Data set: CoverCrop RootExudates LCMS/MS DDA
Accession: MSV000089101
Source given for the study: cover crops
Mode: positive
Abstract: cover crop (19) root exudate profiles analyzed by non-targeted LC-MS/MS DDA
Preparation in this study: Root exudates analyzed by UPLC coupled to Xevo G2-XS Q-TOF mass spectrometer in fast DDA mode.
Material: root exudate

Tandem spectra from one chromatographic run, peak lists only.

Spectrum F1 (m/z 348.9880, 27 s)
strong (>30%): 161.9703 169.0283 171.0397 171.0490 215.0322
medium (5-30%): 112.1018 140.9953 156.0184 186.9963 187.0040 187.0456 200.0106 201.0180 215.0472 242.1125 246.0145 261.0355 305.0280

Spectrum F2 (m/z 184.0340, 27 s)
strong (>30%): 104.1077
medium (5-30%): 81.0377 101.9548 115.0571 126.0061 127.0757 139.0732 167.0745
weak (<5%): 81.0448 83.0509 83.0591 93.0466 101.9478

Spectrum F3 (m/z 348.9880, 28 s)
strong (>30%): 171.0493 215.0327
medium (5-30%): 112.1034 127.0728 127.0803 141.0044 142.0617 169.0291 172.0022 173.0575 187.0038 189.9653 245.0103 259.0218 259.0345 260.0234 261.0479 286.1074

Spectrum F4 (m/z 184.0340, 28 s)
strong (>30%): 97.0310 139.0701 139.0780
medium (5-30%): 71.0152 85.0768 86.0996 95.0744 97.0979 98.0751 98.9918 104.1053 104.1133 107.0641 113.0247 123.0666 125.0699 141.0177 141.0266

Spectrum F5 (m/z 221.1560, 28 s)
strong (>30%): 91.0521 91.0573 107.0480 118.0387 118.0475 119.0521 135.0440
medium (5-30%): 58.0674 90.0489 107.0538 119.0437 124.0379 134.0630 147.0784 162.0957 163.0321 163.0440 206.0503

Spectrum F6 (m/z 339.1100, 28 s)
strong (>30%): 132.0664 140.0721 146.0453 160.0603
medium (5-30%): 88.0398 88.0471 110.0568 114.0553 118.0462 158.0824 177.0864 177.1005 188.0913 255.0922 255.1047 256.1142 257.1145 303.1223

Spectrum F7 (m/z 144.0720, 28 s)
strong (>30%): 77.0388 84.0806 103.0551
medium (5-30%): 58.0641 58.0683 78.0419 102.0448 104.0575

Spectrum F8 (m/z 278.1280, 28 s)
strong (>30%): 201.0472 242.1391 260.1490
medium (5-30%): 97.0302 98.0970 112.1126 115.0405 116.1080 128.1063 140.1036 140.1105 144.0681 146.1083 202.1094 224.1198 224.1293 243.1455 261.1539

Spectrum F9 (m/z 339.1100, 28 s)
strong (>30%): 132.0658 140.0711 146.0429 146.0498 160.0590
medium (5-30%): 86.0643 88.0402 118.0502 131.0890 141.0715 143.0872 160.0672 188.0933 188.1037 252.1075 255.0989 257.1106 303.1184

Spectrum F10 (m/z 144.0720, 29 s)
strong (>30%): 77.0398 84.0808 103.0546
medium (5-30%): 78.0427 102.0474 102.0538
weak (<5%): 59.0731 85.0890 91.0553 117.0640

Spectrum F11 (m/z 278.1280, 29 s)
strong (>30%): 201.0474 242.1351 242.1452 260.1481
medium (5-30%): 85.0310 97.0297 98.0962 110.0960 115.0398 116.1064 127.0386 128.1071 140.1062 144.0686 162.0774 202.1090 224.1284 243.1465

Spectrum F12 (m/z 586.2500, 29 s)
strong (>30%): 244.1539 568.2598
medium (5-30%): 245.1584 262.1684 569.2625
weak (<5%): 406.1989 406.2161

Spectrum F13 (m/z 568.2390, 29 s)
strong (>30%): 178.1231 244.1546 550.2466
medium (5-30%): 208.1326 226.1453 228.1609 245.1562 262.1678 388.1978 406.2173 551.2377 551.2631
weak (<5%): 108.0809 179.1292

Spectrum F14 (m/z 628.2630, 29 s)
strong (>30%): 214.1445 610.2706
medium (5-30%): 232.1551 346.1855 611.2753

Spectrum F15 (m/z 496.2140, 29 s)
strong (>30%): 214.1448 478.2289
medium (5-30%): 215.1496 232.1543 346.1860 479.2318

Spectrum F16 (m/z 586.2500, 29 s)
strong (>30%): 244.1540 568.2581
medium (5-30%): 262.1666 406.2059 569.2642
weak (<5%): 245.1556

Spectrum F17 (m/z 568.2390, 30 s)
strong (>30%): 178.1227 244.1555 550.2505
medium (5-30%): 208.1327 226.1445 245.1541 245.1652 262.1636 388.1991 551.2546

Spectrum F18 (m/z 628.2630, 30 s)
strong (>30%): 214.1443 610.2690
medium (5-30%): 232.1558 346.1894 611.2750

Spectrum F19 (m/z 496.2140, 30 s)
strong (>30%): 214.1438 478.2278
medium (5-30%): 215.1480 232.1559 479.2322
weak (<5%): 346.1817

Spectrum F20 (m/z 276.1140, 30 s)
strong (>30%): 87.0333 212.1304 230.1423
medium (5-30%): 86.0955 95.0171 97.0318 98.1003 112.0380 112.0435 128.1059 161.0656 161.0764 164.1151 182.1216 210.1251 217.1222 230.1328 258.1315

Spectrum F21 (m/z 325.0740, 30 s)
strong (>30%): 149.0238 174.0553 250.0728
medium (5-30%): 102.0552 130.0380 136.9389 146.0633 147.0442 175.0593 192.0693 193.0658 196.0769 251.0724
weak (<5%): 130.0285

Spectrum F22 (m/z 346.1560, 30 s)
strong (>30%): 214.1447
medium (5-30%): 114.0563 132.0665 196.1323 196.1424 215.1484
weak (<5%): 199.0704

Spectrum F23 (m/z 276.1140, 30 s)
strong (>30%): 112.0415 212.1298 230.1390
medium (5-30%): 86.0956 87.0321 88.0390 97.0303 98.0979 110.0632 127.0407 128.1045 132.1047 143.0679 147.0458 156.0691 161.0639 164.1078 194.1170

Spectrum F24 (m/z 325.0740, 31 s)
strong (>30%): 174.0563 250.0723
medium (5-30%): 102.0516 102.0562 130.0638 146.0618 147.0460 149.0199 149.0281 175.0524 192.0687 251.0686
weak (<5%): 121.0283 129.0390 132.0631 160.0403

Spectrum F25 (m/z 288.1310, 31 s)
strong (>30%): 170.0643 188.0758 270.1506 270.1624
medium (5-30%): 95.0585 96.0432 96.0527 97.0324 97.0497 99.0693 111.0796 124.0835 126.0538 141.0368 163.0367 172.1386 206.0906 271.1162

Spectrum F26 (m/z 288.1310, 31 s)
strong (>30%): 170.0609 188.0722 270.1520
medium (5-30%): 96.0451 97.0363 111.0525 112.1145 114.0600 124.0643 128.0556 141.0372 142.0677 144.0673 152.0336 188.0809 242.1340 252.1644 271.2067

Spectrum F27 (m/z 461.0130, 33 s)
strong (>30%): 268.9719 268.9831 444.1995
medium (5-30%): 85.0313 126.0598 126.1454 150.0977 151.0613 172.9393 173.1313 213.0951 244.1642 253.0139 270.1606 321.0630 349.8266 366.9773 443.2260

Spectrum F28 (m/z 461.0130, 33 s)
strong (>30%): 268.9750
medium (5-30%): 201.0563 269.9752 285.9496 321.0674 342.0015 359.0393 368.1544 371.0635 381.9540 386.1754 444.1990 444.2144
weak (<5%): 245.1582 252.9423 321.0482 330.7141 384.8163

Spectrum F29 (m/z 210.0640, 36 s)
strong (>30%): 111.0464 147.0455 157.0513
medium (5-30%): 59.0505 71.0128 71.0203 85.0324 87.0479 89.0247 91.0579 111.0401 122.0620 124.0437 135.0236 135.0316 148.0467 151.0649 182.1044

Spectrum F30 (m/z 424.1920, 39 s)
strong (>30%): 244.1553 406.2082
medium (5-30%): 126.0559 213.0081 226.1397 231.0179 245.1573 262.1729 407.2112
weak (<5%): 262.1606 407.2292

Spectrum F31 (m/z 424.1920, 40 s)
strong (>30%): 244.1530 244.1655 406.2051
medium (5-30%): 127.0378 162.0680 162.0783 204.0949 226.1460 232.0267 245.1511 245.1694 259.1557 262.1587 262.1745 329.0278 388.2010 407.2018 407.2261

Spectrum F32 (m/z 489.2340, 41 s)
strong (>30%): 244.1548 262.1650
medium (5-30%): 112.0542 245.1512 245.1634 247.0029 263.1670
weak (<5%): 88.0402 133.0514 231.0251

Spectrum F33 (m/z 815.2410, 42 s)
strong (>30%): 815.2424
medium (5-30%): 420.1455
weak (<5%): 163.0529 282.1313 325.0955 325.1096 325.1259 330.1021 383.1334 425.0179 473.0939 487.1701 525.9171 578.2014 602.0027 617.1376 637.8464 735.6781

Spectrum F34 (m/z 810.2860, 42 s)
strong (>30%): 127.0408 145.0507 163.0584 253.0720 271.0821 289.0899 289.1033 307.0971 307.1100 424.3319 451.1404 792.2867
medium (5-30%): 97.0308 229.0679 253.0887 308.1056 415.1246 433.1315

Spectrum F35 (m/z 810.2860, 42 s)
strong (>30%): 127.0411 145.0535 253.0698 307.1038 469.1524
medium (5-30%): 97.0278 163.0563 253.0808 289.0892 308.0999 308.1108 396.1449 433.1394 451.1593 528.1955 614.2023 792.2897 793.2763

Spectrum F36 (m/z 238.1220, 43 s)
strong (>30%): 70.0648
medium (5-30%): 71.0678 93.0581 102.0111 120.0483 121.0717 124.0516 127.0719 138.0893 140.0995 152.0762 164.0743 165.0978 165.1284 176.0985 210.1187 221.1218
weak (<5%): 179.1098

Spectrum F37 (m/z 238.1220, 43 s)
strong (>30%): 70.0644 70.0699
medium (5-30%): 68.0485 71.0729 112.0373 112.0910 120.0575 124.0389 127.0688 148.0510 148.0808 149.0621 179.0991 179.1064 179.1159 192.0641 194.0891 203.1623

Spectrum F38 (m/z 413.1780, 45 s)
strong (>30%): 152.0484
medium (5-30%): 132.0709 145.0789 153.0457 153.0528 174.0894 221.9568 227.1518 236.0831 244.1545 245.1583 262.1658 313.0994
weak (<5%): 115.0850 130.1002 211.0779 256.9907 291.1690

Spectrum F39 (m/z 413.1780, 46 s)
strong (>30%): 152.0437 152.0522 244.1570
medium (5-30%): 108.0593 132.0709 185.0441 186.0715 192.9863 194.9642 203.0316 205.0597 214.0522 223.0307 245.1515 262.1797 310.0413 349.0248 396.1738

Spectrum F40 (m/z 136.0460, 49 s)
strong (>30%): 91.0547
medium (5-30%): 81.0724 92.0518 92.0588 107.0498 119.0486
weak (<5%): 107.0424 117.0535 121.0494

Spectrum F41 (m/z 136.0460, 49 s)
strong (>30%): 91.0537
medium (5-30%): 77.0428 94.0466 107.0485 117.0573
weak (<5%): 77.0374

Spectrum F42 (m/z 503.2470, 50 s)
strong (>30%): 126.0688 244.1564 262.1630
medium (5-30%): 112.1070 112.1187 207.0848 226.1463 245.1579 253.0032 261.9688 262.1794 263.1740 315.0985 429.9491
weak (<5%): 108.0617 171.0473 389.0753 424.1124

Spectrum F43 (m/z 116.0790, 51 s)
strong (>30%): 77.0393 79.0554 81.0701
medium (5-30%): 58.0651 65.0413 78.0451 80.0624 89.0354 89.0397 91.0555 99.1068
weak (<5%): 66.0451 98.0984

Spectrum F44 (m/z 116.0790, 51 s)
strong (>30%): 79.0557 81.0692
medium (5-30%): 77.0403 78.0407 80.0623 89.0456 91.0566 91.0623 98.0933
weak (<5%): 89.0336

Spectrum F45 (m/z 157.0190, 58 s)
strong (>30%): 111.0452
medium (5-30%): 71.0136 77.0436 83.0451 109.0251 109.0308 111.0555 112.0453 116.9799
weak (<5%): 95.9790 99.0100 111.0792

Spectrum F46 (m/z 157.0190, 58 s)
strong (>30%): 111.0429 111.0490
medium (5-30%): 72.9854 83.0565 88.9635 93.0290 111.0979
weak (<5%): 83.0519 103.0524

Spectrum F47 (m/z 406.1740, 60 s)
strong (>30%): 244.1528
medium (5-30%): 96.0444 126.0883 142.1281 169.0354 171.0740 178.1229 181.0943 190.1280 211.9428 215.0401 226.1494 245.1551 269.0520 271.9660 360.0348 388.1894 389.1983

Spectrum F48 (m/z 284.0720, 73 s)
strong (>30%): 135.0303 152.0548
medium (5-30%): 90.0595 110.0322 152.0652 153.0682 162.0995 168.0535 169.1381
weak (<5%): 112.1096 121.0559 122.0498 123.0579 128.9830 195.1067

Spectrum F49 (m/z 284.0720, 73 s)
strong (>30%): 135.0321 152.0561
medium (5-30%): 99.0606 110.0448 110.9692 121.0696 122.0264 122.0763 127.0323 146.0807 150.0219 185.0882 207.0780
weak (<5%): 129.0676 153.0526 153.0607 225.1655 250.1253

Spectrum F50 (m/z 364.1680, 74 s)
strong (>30%): 214.1477
medium (5-30%): 83.0889 110.9719 114.0625 115.0559 132.0722 151.0134 171.9976 179.1206 196.1263 213.0145 230.1262 232.1747 283.0880 292.1543 346.1878 364.1729
weak (<5%): 83.0837

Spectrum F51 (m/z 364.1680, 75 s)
strong (>30%): 196.1358 214.1424
medium (5-30%): 72.0443 121.0627 132.0688 154.9606 206.0506 211.0831 213.0176 214.1600 215.1497 216.0636 232.1609 233.1646 270.9760 301.0362 346.1885 347.1334

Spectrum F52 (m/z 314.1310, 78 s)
strong (>30%): 121.0651
medium (5-30%): 77.0431 93.0642 103.0546 122.0672 122.0811 158.0804 164.1131 176.0872 176.0953 296.1423 296.1580
weak (<5%): 74.0625 103.0616 136.0365 176.1180 193.1247 239.0008

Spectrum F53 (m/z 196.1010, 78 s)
strong (>30%): 160.1111 162.0906 163.0983 166.0877 178.1191 178.1262 179.1259 180.0988 180.1100 181.1179
medium (5-30%): 110.9795 128.0713 132.0853 134.0977 138.0894 150.0604 179.1337 181.1048

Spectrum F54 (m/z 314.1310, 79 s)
strong (>30%): 121.0672 176.0922 296.1497
medium (5-30%): 122.0653 132.0690 158.0806 158.0912 297.1540
weak (<5%): 93.0727 109.0361 177.0949 224.1257 303.8666

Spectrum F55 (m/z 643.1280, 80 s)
strong (>30%): 451.0772
medium (5-30%): 224.0506 259.0163 259.0280 260.0224 353.0250 361.9631 412.1628 452.0695 452.0881 452.2831 452.9475 453.0522 453.0677 455.9445 506.0042 520.9745
weak (<5%): 259.1158

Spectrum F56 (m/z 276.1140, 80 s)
strong (>30%): 86.0993 110.9772 112.0385 212.1298 230.1409
medium (5-30%): 88.0405 97.0284 98.0971 115.0086 128.1037 143.0625 143.1243 156.0675 161.0736 164.1048 168.1012 182.1190 258.1428

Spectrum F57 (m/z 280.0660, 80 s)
strong (>30%): 201.0466 202.0483 202.0578
medium (5-30%): 114.0593 124.0673 129.0664 164.0712 173.0482 174.1075 198.0453 205.0761 265.1057
weak (<5%): 132.0700 133.0387 174.0627 207.0988 218.1241 262.0548

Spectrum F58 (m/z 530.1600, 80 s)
strong (>30%): 237.0340 323.0382 413.0685
medium (5-30%): 175.9750 188.0772 238.0432 257.0207 259.0444 270.1518 299.0303 335.9251 338.1081 378.1240 390.1970 395.1771 414.0615 441.2565 452.9897

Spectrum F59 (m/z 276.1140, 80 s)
strong (>30%): 86.0984 88.0407 112.0355 112.0405 127.0387 128.1062 143.0601 147.0468 164.1108 212.1238 212.1357 230.1406 258.1347
medium (5-30%): 97.0039 97.0393 99.0446 110.9783 231.1381

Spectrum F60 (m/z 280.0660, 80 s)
strong (>30%): 202.0521
medium (5-30%): 183.0818 201.0424 201.0528 202.0638 203.0517 203.0595
weak (<5%): 95.9521 152.0662
